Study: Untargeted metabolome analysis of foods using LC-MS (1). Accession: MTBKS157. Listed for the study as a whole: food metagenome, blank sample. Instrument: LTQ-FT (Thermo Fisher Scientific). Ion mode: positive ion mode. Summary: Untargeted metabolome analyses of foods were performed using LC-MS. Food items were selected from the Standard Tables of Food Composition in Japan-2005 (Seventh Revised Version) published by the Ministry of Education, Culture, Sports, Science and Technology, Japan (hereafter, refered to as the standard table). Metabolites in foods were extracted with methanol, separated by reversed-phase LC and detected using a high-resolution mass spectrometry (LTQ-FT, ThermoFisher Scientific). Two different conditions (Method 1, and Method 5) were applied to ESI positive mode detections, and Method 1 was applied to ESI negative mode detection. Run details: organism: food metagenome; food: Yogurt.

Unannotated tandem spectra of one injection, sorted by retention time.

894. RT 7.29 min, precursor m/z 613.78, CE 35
242.3369 49
573.0532 31
584.1780 100

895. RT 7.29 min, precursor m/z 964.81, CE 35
642.0605 100

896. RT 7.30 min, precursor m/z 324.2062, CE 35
184.8052 1
213.1222 3
255.1232 1
263.2780 2
265.3272 1
268.2230 24
269.1659 100
295.1013 2
307.1078 3

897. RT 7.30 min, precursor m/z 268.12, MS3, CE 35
184.0558 2
212.0310 100
252.1911 6

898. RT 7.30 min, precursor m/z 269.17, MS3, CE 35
184.2843 4
212.3092 17
213.1605 100
253.3669 6

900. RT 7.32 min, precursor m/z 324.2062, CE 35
212.1804 3
268.1703 100

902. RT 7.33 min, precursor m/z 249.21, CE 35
173.0535 100
203.0008 23
231.0621 3
233.7826 6

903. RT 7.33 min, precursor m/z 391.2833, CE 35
113.9759 9
148.9929 98
150.0106 100
166.9078 16
174.9292 9
226.1751 14
260.7121 46
261.7258 52
278.9413 54
280.1598 88
346.0438 19
351.1200 51
361.2026 11
375.0746 31

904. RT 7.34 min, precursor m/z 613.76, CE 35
586.8755 93
595.1586 69
599.5300 100

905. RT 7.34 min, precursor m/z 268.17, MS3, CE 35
121.1152 1
212.1362 100
252.1159 3

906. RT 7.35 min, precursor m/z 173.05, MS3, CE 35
58.8592 58
115.0108 29
117.1008 100

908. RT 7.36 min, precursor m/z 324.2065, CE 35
184.3475 1
212.1541 2
268.1500 100

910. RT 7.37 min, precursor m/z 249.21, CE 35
100.8982 10
158.8050 8
172.8385 100
175.0540 16
185.9445 4
191.1607 1
192.8445 1
203.0422 14
206.9086 6
220.8903 7
234.9020 4

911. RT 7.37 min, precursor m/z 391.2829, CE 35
149.1188 67
149.9549 25
166.8113 100
244.9621 12
261.2744 17
279.0116 49
279.9756 50
347.7332 40
355.9951 52

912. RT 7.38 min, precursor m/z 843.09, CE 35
294.9965 29
658.7294 100

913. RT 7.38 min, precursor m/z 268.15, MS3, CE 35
212.0768 100
224.0907 2
252.1250 5

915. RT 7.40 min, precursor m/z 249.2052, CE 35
116.8562 11
158.9925 3
172.9865 100
174.8861 2
175.8915 3

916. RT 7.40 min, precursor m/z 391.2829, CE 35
149.1100 81
150.0147 100
166.9897 25
168.0257 49
217.1626 16
261.0843 44
279.2623 31
279.9918 12
291.9553 25
303.9691 40
329.3163 75
375.1378 49

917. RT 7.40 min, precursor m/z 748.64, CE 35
746.3154 100

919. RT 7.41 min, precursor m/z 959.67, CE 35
905.3503 100

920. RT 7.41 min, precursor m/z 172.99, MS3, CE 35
115.0185 28
116.9929 100

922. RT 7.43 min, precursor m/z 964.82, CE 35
530.8928 76
887.7270 100

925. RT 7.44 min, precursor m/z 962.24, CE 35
475.7662 66
853.4449 100

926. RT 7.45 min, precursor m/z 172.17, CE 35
112.0197 1
113.0647 2
125.8895 2
130.9370 100
141.9519 2
143.1866 3
154.0858 12

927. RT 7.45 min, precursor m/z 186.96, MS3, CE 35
97.0106 35
114.9974 85
125.1093 16
142.8108 43
145.8677 100
163.7909 8
168.8540 5

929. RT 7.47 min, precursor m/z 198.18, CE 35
78.9614 15
82.9017 60
85.9100 15
96.8873 43
99.9838 22
110.0314 40
110.9784 25
124.8354 51
135.1424 47
139.1776 20
141.9075 15
156.8484 100
179.9991 100
180.9297 34

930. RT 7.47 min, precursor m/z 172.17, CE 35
113.1078 6
113.9198 4
130.8559 100
144.1650 5
151.0220 16
154.0316 24

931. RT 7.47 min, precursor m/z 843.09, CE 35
604.0695 100

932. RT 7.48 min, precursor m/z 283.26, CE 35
95.0767 8
149.1201 7
156.9306 7
191.1475 6
199.0551 7
213.0002 6
224.9182 11
237.1948 11
241.8851 30
247.2630 42
255.0605 5
263.1058 13
265.2588 100
274.2455 6

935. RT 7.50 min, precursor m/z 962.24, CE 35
884.6574 100

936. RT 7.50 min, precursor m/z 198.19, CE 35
82.9490 100
92.9942 48
96.9986 31
106.9351 46
113.9615 65
120.9342 22
123.0401 18
124.9595 19
139.1166 12
156.0815 40
156.9820 68
170.0905 16
180.1124 73
181.1171 12

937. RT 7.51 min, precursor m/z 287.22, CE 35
198.6539 100
221.9472 74
228.5269 61
259.3231 74

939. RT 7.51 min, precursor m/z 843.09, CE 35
761.8372 100

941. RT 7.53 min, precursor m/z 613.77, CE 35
279.0919 52
406.1854 37
595.9515 100

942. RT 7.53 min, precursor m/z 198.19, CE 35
83.1170 22
85.8982 4
97.0776 21
100.0188 39
107.0318 24
121.9708 19
123.9710 5
124.9131 6
140.0352 10
156.8970 100
163.0162 25
170.1918 34
180.0425 51
186.9558 6

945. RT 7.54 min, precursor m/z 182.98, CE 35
141.8266 100
159.7760 3
164.9700 4

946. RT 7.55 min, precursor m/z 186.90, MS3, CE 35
96.9603 6
114.8737 6
125.0750 31
130.8211 7
142.6710 27
145.8922 100
169.2288 19

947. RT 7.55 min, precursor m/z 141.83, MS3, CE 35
97.8787 100
115.8382 1

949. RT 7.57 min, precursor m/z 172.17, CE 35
124.8763 2
130.9038 100
149.0334 4
154.0050 23
155.0877 2

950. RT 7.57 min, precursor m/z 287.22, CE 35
80.4252 13
223.0798 100
244.1844 15
268.8516 28

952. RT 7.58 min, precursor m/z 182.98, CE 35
141.8962 100
159.8607 3
164.9368 1

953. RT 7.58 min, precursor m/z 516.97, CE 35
330.8800 100
419.4167 14

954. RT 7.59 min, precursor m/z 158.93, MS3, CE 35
96.7895 100
112.8876 6
114.9765 36
128.9487 45

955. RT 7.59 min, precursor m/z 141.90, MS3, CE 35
97.9085 100
113.9229 4

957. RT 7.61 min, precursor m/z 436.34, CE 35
260.3837 5
381.1525 3
391.0591 100

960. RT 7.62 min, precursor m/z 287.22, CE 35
182.8014 23
185.2077 29
186.9372 21
223.1053 93
224.8954 67
241.0659 63
269.1796 100
269.9229 52

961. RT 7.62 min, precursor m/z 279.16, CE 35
148.9406 43
167.0371 100
201.1913 11
221.1108 14
233.0287 40
238.1677 20
243.2134 31
251.1616 35
252.2195 40
261.0592 51

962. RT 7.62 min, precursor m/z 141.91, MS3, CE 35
97.9350 100
113.8046 11

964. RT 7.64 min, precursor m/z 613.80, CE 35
568.6144 43
589.7911 43
594.8324 100

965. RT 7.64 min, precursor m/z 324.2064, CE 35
265.1829 1
265.8301 2
268.1386 21
269.2349 100
283.8574 5

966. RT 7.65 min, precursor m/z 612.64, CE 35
311.8307 100
565.8190 54

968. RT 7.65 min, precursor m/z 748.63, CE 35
378.7249 100

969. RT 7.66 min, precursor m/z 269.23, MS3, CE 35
128.7619 2
157.3300 4
184.0451 1
212.0718 48
213.1756 100
252.9180 7
255.1980 7

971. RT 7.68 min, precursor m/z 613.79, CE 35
592.7178 100
594.8525 74
600.3697 36

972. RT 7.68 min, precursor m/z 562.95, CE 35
490.6951 23
494.7912 32
519.7032 61
521.2040 27
522.0950 80
526.7372 100
535.2833 25

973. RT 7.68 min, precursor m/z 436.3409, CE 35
259.8184 1
276.0079 1
345.9243 1
382.7979 4
391.1261 100
393.1410 1
399.4389 2
413.1149 3
419.2549 2
426.4923 7

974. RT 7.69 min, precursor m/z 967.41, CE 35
488.0927 15
492.6107 44
898.5070 100

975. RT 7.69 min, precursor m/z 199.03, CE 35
68.9918 9
82.9317 6
84.9288 9
94.9175 8
107.1254 11
111.1354 4
113.8641 24
121.0059 5
151.1480 19
152.8451 20
157.9245 100
163.1500 6
181.1113 50
183.8580 11

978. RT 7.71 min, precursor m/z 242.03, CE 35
135.1640 2
198.1511 2
200.9250 100
210.0965 3
214.1514 2
223.0530 3
224.2443 2

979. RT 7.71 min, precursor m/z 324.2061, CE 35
179.1220 1
213.2122 6
224.8681 1
241.0734 1
268.1396 17
269.1775 100
279.7462 2
283.0347 2
307.1551 2
309.2819 2

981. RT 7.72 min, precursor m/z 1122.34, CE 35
554.1331 7
765.9133 8
890.4160 13
891.2322 15
970.1348 20
990.1559 100
991.1200 40
1075.2944 6
1095.3967 10

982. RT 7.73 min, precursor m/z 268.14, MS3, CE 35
184.0483 1
196.0294 1
212.0626 100
252.1409 8

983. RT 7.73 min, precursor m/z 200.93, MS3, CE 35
154.9674 100
156.7777 21
159.9255 3
185.4875 28

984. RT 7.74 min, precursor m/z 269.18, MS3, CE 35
121.0748 3
212.2079 23
213.1894 100
226.4156 1
252.9400 5

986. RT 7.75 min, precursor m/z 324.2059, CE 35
211.9957 2
268.1750 100

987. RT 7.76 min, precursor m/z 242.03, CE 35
63.8075 1
127.8301 1
200.8277 100
224.0299 6

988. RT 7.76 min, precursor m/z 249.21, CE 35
132.9998 2
159.0603 1
172.8602 100
174.9859 4
176.9232 3
186.7816 2
193.2442 2
203.0978 12
207.9403 7
208.9552 3
231.1027 20

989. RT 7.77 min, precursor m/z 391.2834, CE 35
148.9867 40
149.9802 63
167.1337 80
167.9336 13
260.0340 16
260.7483 23
265.7431 12
280.2651 100

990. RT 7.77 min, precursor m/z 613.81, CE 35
415.2401 65
567.5720 100
581.4699 95
587.6389 44
594.8993 86

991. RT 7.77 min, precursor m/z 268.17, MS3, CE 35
196.0068 1
212.0702 100
252.1766 7

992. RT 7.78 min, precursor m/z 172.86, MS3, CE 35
114.6689 100
117.0045 31

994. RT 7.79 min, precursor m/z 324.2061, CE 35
212.0203 2
268.1747 100

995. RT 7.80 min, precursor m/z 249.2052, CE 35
97.0406 3
114.9108 24
116.8576 17
122.9729 2
132.9788 6
150.9904 3
158.9860 6
173.1026 100
174.8561 8
177.0372 1
203.0250 6
206.8353 3
220.8811 2
231.0529 21

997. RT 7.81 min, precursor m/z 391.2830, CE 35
148.9836 68
149.9320 14
167.1108 100
259.8414 17
279.1257 62
280.0120 63
350.8333 9
374.3949 19

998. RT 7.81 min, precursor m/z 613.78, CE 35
601.8089 100

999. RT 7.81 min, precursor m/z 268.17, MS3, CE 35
184.0533 2
212.0316 100
225.2531 1
252.1510 5

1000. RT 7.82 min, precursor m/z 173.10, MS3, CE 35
115.0237 100
116.9204 60

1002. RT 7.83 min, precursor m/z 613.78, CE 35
594.3081 100
596.4357 22
597.5517 33

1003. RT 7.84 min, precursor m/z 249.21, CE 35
100.9858 2
114.9283 23
132.8348 1
158.8730 5
172.9590 100
174.9893 5
176.9600 1
193.0238 2
204.8407 1
207.1896 2
209.2153 2
213.8309 2
221.1577 6
231.0867 11

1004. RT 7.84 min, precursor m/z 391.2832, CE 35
120.8542 28
148.8884 100
149.8787 25
161.0997 15
234.1611 25
261.2950 28
279.0287 47
279.7495 76
303.7691 15
333.0009 7
374.6963 8

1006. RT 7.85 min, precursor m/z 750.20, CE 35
304.2001 59
704.2575 100
707.8546 32

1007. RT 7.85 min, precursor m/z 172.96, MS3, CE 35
116.9488 100

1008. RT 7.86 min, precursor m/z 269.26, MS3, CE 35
167.3402 3
212.0162 24
213.0370 100
240.8668 2
253.2769 3

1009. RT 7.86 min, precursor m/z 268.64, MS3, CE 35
185.0475 1
212.1165 44
213.1134 100
225.5131 2
252.2393 4
253.1214 15

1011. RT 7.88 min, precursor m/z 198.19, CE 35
70.0252 14
80.9917 73
83.0722 26
85.9451 20
95.0949 25
96.9760 85
100.0561 25
114.0496 33
134.9604 31
151.9414 31
156.9717 34
162.8291 21
180.1298 100
180.9109 66

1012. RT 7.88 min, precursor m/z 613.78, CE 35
567.1223 84
572.6058 74
590.1254 100
595.6791 69

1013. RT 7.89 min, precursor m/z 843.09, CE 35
639.3037 50
755.3870 100

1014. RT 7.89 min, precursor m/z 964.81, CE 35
295.0235 44
398.7449 25
639.8104 13
691.4894 58
730.8166 15
833.9733 100
917.2988 74

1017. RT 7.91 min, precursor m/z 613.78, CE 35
316.7625 100
568.2850 54

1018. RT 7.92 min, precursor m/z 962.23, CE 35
433.3741 24
943.0623 100

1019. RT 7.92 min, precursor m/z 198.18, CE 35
68.9061 49
71.9230 13
82.9200 42
85.9069 17
93.0086 44
96.8604 74
100.1126 22
106.9181 26
111.1120 20
141.9184 17
156.9323 59
168.1440 15
179.9716 100
181.1928 24
